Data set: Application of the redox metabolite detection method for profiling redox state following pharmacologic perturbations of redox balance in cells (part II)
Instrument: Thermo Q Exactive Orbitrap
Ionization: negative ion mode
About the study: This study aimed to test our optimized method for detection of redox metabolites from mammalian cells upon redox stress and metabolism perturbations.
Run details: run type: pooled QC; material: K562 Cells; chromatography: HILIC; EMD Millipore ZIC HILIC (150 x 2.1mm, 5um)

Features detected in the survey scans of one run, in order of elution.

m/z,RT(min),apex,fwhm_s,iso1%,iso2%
305.069,11.82,9.9e5,13,23,-
334.958,11.82,7.6e5,11,7,4
633.130,11.82,3.7e5,12,20,14
343.008,11.82,2.3e5,11,-,-
452.083,11.82,2.2e5,12,18,-
236.024,11.82,2.0e5,9,-,-
731.108,11.82,1.4e5,13,-,-
709.126,11.82,1.1e5,13,-,-
275.089,11.82,1.1e5,12,-,-
225.538,11.82,9.3e4,11,-,-
306.067,11.82,9.0e4,9,34,-
617.155,11.82,8.8e4,14,29,-
380.544,11.82,8.0e4,13,-,-
100.988,11.82,7.8e4,28,-,-
219.969,11.82,7.7e4,24,-,-
753.092,11.82,6.6e4,11,-,-
279.036,11.82,6.2e4,12,-,-
377.014,11.85,5.4e5,13,9,4
313.005,11.85,8.9e4,19,-,-
588.077,11.89,5.2e5,13,20,8
179.020,11.89,2.6e5,17,-,-
265.020,11.89,1.3e5,13,-,-
112.988,11.89,1.1e5,9,-,-
186.965,11.89,1.1e5,13,-,-
293.534,11.89,6.8e4,15,-,-
273.002,11.93,1.4e5,9,-,-
624.903,11.93,1.1e5,4,-,-
558.039,11.93,6.5e4,10,54,-
208.947,11.93,6.3e4,11,-,-
518.958,11.93,5.7e4,8,-,-
602.920,11.95,3.8e5,8,10,-
496.989,11.95,2.5e5,16,18,-
594.928,11.95,6.2e4,8,-,-
264.943,11.96,5.1e5,10,6,6
261.073,11.96,4.9e5,12,10,-
520.908,11.96,4.5e5,11,18,4
553.925,11.96,1.2e5,9,33,-
526.910,11.96,1.1e5,12,30,35
700.888,11.96,1.1e5,9,-,-
550.922,11.96,1.0e5,5,-,-
542.930,11.96,8.8e4,7,-,-
746.923,11.96,7.9e4,9,-,-
561.913,11.96,7.7e4,9,43,-
300.951,11.96,7.6e4,6,-,-
610.906,11.96,7.5e4,8,-,-
338.005,11.96,6.8e4,11,-,-
640.867,11.96,6.1e4,13,-,-
243.018,11.96,5.8e4,8,-,-
624.894,11.98,1.2e5,13,-,-
229.047,11.98,9.9e4,13,-,-
370.970,11.98,9.4e4,7,-,-
282.953,12.00,6.3e5,9,-,-
372.985,12.00,6.3e5,9,6,4
493.947,12.00,5.2e5,8,20,-
323.029,12.00,4.1e5,14,13,-
306.998,12.00,3.4e5,9,-,-
152.989,12.00,3.3e5,20,-,-
194.936,12.00,3.2e5,15,-,-
304.982,12.00,2.9e5,7,-,-
247.057,12.00,2.8e5,11,12,-
501.935,12.00,2.0e5,8,12,-
252.960,12.00,1.9e5,13,-,-
392.904,12.00,1.8e5,16,23,-
494.447,12.00,1.4e5,9,75,-
988.914,12.00,1.4e5,15,38,-
618.887,12.00,1.2e5,9,19,-
176.927,12.00,1.1e5,13,-,-
359.990,12.00,9.6e4,14,-,-
158.925,12.00,9.6e4,20,-,-
512.922,12.00,8.7e4,7,22,-
522.941,12.00,8.4e4,16,-,-
542.890,12.00,7.0e4,12,-,-
564.914,12.00,6.9e4,7,32,-
200.994,12.00,6.4e4,20,-,-
272.992,12.02,4.6e5,9,7,6
91.022,12.03,8.1e5,11,-,-
111.020,12.03,1.6e5,20,-,-
204.999,12.03,1.6e5,11,-,-
216.919,12.03,1.2e5,37,-,-
92.022,12.03,6.7e4,87,-,-
145.051,12.03,6.4e4,100,-,-
302.967,12.03,5.7e4,7,-,-
602.913,12.05,5.1e5,13,10,-
442.018,12.05,3.8e5,17,-,-
268.997,12.07,2.6e5,12,7,-
966.937,12.07,2.5e5,15,21,-
492.933,12.07,2.0e5,22,-,-
580.930,12.07,1.8e5,10,-,-
194.917,12.07,1.4e5,9,-,-
415.956,12.09,2.0e5,17,4,-
138.971,12.11,6.9e5,17,-,-
176.917,12.11,4.5e5,15,-,-
96.963,12.11,2.0e5,13,-,-
174.938,12.11,1.5e5,20,-,-
722.865,12.11,1.3e5,13,-,-
700.880,12.11,1.2e5,11,-,-
155.108,12.11,6.2e4,33,-,-
539.985,12.11,6.0e4,12,-,-
314.877,12.13,1.1e5,11,-,-
290.968,12.14,6.2e5,15,8,-
118.942,12.14,5.1e5,13,-,-
195.927,12.14,4.8e5,15,-,-
336.859,12.14,3.8e5,11,-,-
388.936,12.14,2.6e5,11,9,-
97.959,12.14,2.5e5,13,-,-
218.905,12.14,2.3e5,13,-,-
330.842,12.14,2.0e5,10,-,-
152.918,12.14,1.7e5,15,-,-
456.809,12.14,1.0e5,11,-,-
603.902,12.14,9.8e4,16,-,-
211.001,12.14,9.2e4,20,-,-
288.918,12.14,8.5e4,13,-,-
232.884,12.14,8.5e4,12,-,-
508.884,12.14,8.3e4,5,-,-
232.875,12.14,6.2e4,10,-,-
308.048,12.14,6.2e4,17,-,-
352.833,12.14,5.7e4,5,-,-
556.908,12.16,2.1e5,9,16,-
314.865,12.16,8.4e4,9,-,-
78.959,12.18,4.8e5,7,-,-
85.030,12.18,3.9e5,17,-,-
152.989,12.18,3.7e5,11,-,-
112.988,12.18,1.1e5,11,-,-
151.040,12.18,9.7e4,70,-,-
603.915,12.18,6.3e4,5,-,-
436.957,12.20,5.9e5,14,7,-
676.859,12.20,6.2e4,9,-,-
458.938,12.22,2.5e5,13,-,-
259.023,12.22,1.7e5,25,-,-
238.892,12.22,7.3e4,8,-,-
414.972,12.22,5.7e4,20,-,-
94.981,12.25,1.0e6,15,-,-
288.987,12.25,9.2e5,10,5,-
121.030,12.25,8.5e5,17,-,-
106.996,12.25,7.8e5,48,-,-
168.991,12.25,2.8e5,26,-,-
186.005,12.25,2.2e5,15,-,-
212.989,12.25,1.8e5,17,-,-
310.969,12.25,1.6e5,12,-,-
579.946,12.25,1.4e5,11,16,-
142.015,12.25,1.2e5,13,-,-
391.033,12.25,1.1e5,9,-,-
118.005,12.25,1.0e5,41,-,-
130.023,12.25,9.7e4,20,-,-
74.991,12.25,9.6e4,165,-,-
231.000,12.25,7.5e4,13,-,-
124.040,12.25,7.0e4,59,-,-
152.036,12.25,6.7e4,100,-,-
137.025,12.25,6.4e4,20,-,-
143.035,12.25,6.2e4,17,-,-
409.044,12.25,6.0e4,10,-,-
154.015,12.29,7.1e5,15,8,-
216.015,12.29,3.3e5,15,-,-
124.017,12.29,1.7e5,20,-,-
198.004,12.29,1.5e5,11,-,-
112.012,12.29,1.4e5,26,-,-
406.993,12.29,1.3e5,12,-,-
125.024,12.29,1.2e5,30,-,-
601.931,12.29,1.0e5,12,-,-
821.977,12.29,8.5e4,13,-,-
844.944,12.29,6.5e4,17,-,-
205.036,12.29,6.2e4,15,-,-
158.925,12.29,6.0e4,13,-,-
463.005,12.29,5.9e4,10,-,-
294.994,12.31,8.6e4,24,-,-
402.012,12.33,3.6e5,21,10,-
191.029,12.33,2.5e5,22,-,-
191.027,12.33,1.7e5,20,-,-
251.971,12.33,1.6e5,9,-,-
213.002,12.33,1.0e5,24,-,-
123.009,12.33,6.4e4,20,-,-
678.990,12.33,6.3e4,14,25,-
143.108,12.36,6.2e5,87,-,-
604.071,12.36,5.7e5,14,24,-
360.971,12.36,4.3e5,28,9,-
503.945,12.36,3.3e5,20,49,17
207.015,12.36,1.3e5,15,-,-
537.935,12.36,9.8e4,18,-,-
462.068,12.36,7.6e4,9,-,-
301.532,12.36,6.9e4,12,-,-
230.530,12.36,6.1e4,10,-,-
275.024,12.36,5.8e4,8,-,-
121.030,12.40,8.5e5,9,-,-
251.470,12.40,6.1e5,19,-,-
483.982,12.40,1.2e5,15,-,-
163.025,12.40,1.2e5,17,-,-
169.098,12.40,6.9e4,96,-,-
402.047,12.40,6.2e4,11,-,-
382.954,12.40,6.0e4,10,-,-
335.017,12.40,5.7e4,23,-,-
601.936,12.43,1.0e5,12,-,-
152.927,12.43,7.8e4,13,-,-
369.000,12.47,4.0e5,22,-,-
503.961,12.47,1.8e5,17,-,-
156.943,12.47,8.2e4,17,-,-
241.218,12.47,7.9e4,5,-,-
304.079,12.49,2.0e5,10,-,-
166.054,12.51,3.2e5,124,-,-
131.083,12.51,2.6e5,15,-,-
194.947,12.51,1.4e5,20,-,-
